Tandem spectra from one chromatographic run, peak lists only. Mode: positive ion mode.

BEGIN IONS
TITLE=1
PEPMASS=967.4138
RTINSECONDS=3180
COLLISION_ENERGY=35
276.3600 52
852.1842 30
885.0615 100
888.8057 49
END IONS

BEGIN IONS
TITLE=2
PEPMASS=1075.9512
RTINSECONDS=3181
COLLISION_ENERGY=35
713.4888 31
825.8910 46
1055.5751 24
1057.6830 27
1061.1428 59
1064.3083 100
END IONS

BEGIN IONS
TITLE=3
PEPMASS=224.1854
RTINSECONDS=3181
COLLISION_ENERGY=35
165.1605 8
180.2232 7
182.8846 100
200.9121 5
207.1019 86
END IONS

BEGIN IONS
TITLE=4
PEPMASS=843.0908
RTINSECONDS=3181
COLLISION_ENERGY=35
662.9472 22
708.2618 64
721.2313 37
807.2103 100
END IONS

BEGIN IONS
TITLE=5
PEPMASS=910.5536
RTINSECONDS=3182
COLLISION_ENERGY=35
516.3631 6
653.8553 70
726.0955 26
742.5839 23
830.7122 42
865.6094 14
892.8696 21
893.8209 100
898.5566 13
END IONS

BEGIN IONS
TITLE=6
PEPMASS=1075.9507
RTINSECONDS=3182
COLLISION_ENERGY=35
528.1355 93
758.0744 17
836.6270 44
949.9419 100
END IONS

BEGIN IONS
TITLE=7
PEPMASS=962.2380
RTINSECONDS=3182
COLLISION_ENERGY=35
616.9219 57
736.2145 13
881.0566 76
931.6248 26
935.7639 65
944.6169 100
END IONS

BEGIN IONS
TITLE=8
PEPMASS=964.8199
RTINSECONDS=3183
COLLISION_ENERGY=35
760.1574 100
847.3947 12
895.2753 27
908.9049 85
938.5428 8
939.2578 78
END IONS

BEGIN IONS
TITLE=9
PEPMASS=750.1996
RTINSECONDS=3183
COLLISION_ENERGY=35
705.2407 85
731.6176 100
END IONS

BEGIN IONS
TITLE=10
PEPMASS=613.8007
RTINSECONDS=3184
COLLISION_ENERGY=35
474.7109 100
507.2648 33
596.0308 35
END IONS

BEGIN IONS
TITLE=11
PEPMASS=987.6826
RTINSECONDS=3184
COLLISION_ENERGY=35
388.6644 14
960.9924 100
962.7235 31
END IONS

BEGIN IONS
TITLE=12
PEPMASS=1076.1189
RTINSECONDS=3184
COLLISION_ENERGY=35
731.6333 5
1016.9255 15
1035.4916 100
1054.6907 13
END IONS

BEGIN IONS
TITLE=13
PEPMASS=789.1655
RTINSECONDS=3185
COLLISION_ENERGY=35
445.5386 51
461.5266 69
616.2749 65
620.7733 100
744.7300 44
END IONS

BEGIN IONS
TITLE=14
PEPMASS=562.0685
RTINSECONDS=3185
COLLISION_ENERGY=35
312.3408 56
379.4630 20
444.1453 29
468.9805 32
484.2582 22
517.5837 100
522.2964 49
543.5156 84
544.3680 83
END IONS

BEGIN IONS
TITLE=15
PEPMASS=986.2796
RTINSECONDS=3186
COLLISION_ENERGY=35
634.6829 59
689.2081 13
742.6405 21
863.6556 100
955.1566 12
END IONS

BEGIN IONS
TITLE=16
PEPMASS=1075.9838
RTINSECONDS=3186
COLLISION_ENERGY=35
726.0435 17
1054.6714 100
END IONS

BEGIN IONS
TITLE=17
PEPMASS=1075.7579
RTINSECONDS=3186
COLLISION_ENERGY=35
376.8659 26
537.2233 100
891.7356 12
928.2433 85
END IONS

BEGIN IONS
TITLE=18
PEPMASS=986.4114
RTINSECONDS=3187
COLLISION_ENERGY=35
731.8958 17
733.5227 12
742.5103 15
748.1146 24
782.4109 5
900.6908 14
937.6520 14
945.9086 6
947.3091 17
950.0294 26
969.7120 100
END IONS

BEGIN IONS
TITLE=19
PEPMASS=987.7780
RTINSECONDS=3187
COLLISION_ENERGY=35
533.4130 100
624.0762 11
718.5620 51
859.7031 11
897.8950 95
962.8910 97
973.1272 39
978.2969 61
END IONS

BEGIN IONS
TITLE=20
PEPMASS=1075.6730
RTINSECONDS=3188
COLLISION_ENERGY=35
395.4312 100
1007.9868 32
1019.2632 82
END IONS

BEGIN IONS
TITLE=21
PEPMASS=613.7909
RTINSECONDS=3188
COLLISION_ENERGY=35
220.9394 100
END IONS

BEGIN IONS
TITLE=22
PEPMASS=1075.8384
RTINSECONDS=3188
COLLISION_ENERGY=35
507.9565 100
END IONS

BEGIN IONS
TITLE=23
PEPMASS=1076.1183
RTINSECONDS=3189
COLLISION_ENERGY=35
724.9982 86
935.3912 100
END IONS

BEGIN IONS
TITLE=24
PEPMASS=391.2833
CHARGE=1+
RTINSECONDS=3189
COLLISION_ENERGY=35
149.0013 56
149.9499 100
168.1511 37
241.0999 23
249.0948 18
263.9750 28
279.7040 29
329.7599 73
356.1982 22
END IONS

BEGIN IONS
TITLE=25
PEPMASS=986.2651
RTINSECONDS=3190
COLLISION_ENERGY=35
326.1820 4
722.9749 17
742.8901 4
754.7419 19
786.2350 8
850.1721 14
872.0681 16
961.0519 18
963.8257 5
964.7756 23
965.9141 32
968.2677 22
969.7151 100
970.6138 7
END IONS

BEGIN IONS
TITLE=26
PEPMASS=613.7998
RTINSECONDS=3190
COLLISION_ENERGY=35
221.0345 27
409.4782 48
453.3805 81
493.2108 27
502.8921 89
560.2238 43
595.0466 100
596.2538 42
END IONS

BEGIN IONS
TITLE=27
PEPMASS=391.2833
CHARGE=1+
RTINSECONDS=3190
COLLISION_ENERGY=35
129.0659 8
149.0100 100
150.0020 28
159.1975 13
166.9294 11
167.8897 13
168.8710 8
183.2289 37
204.9961 7
223.0606 10
260.8875 17
275.1266 19
278.8543 30
280.0212 65
289.0466 8
320.3676 20
329.1868 14
339.2879 8
343.3447 18
356.3974 22
374.4188 54
380.4153 13
END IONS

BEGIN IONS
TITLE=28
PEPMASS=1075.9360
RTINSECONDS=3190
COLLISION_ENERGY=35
830.7789 28
1067.5052 100
END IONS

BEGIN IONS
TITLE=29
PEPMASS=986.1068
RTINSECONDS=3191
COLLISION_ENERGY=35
719.4340 49
913.5862 37
965.5765 100
END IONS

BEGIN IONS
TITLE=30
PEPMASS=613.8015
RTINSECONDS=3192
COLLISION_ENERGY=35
427.0676 35
427.7326 44
455.1002 44
498.7557 55
594.3252 51
595.1528 35
604.6854 100
END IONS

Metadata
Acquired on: LTQ-FT (Thermo Fisher Scientific)
Sample: a blank or control run
Dataset: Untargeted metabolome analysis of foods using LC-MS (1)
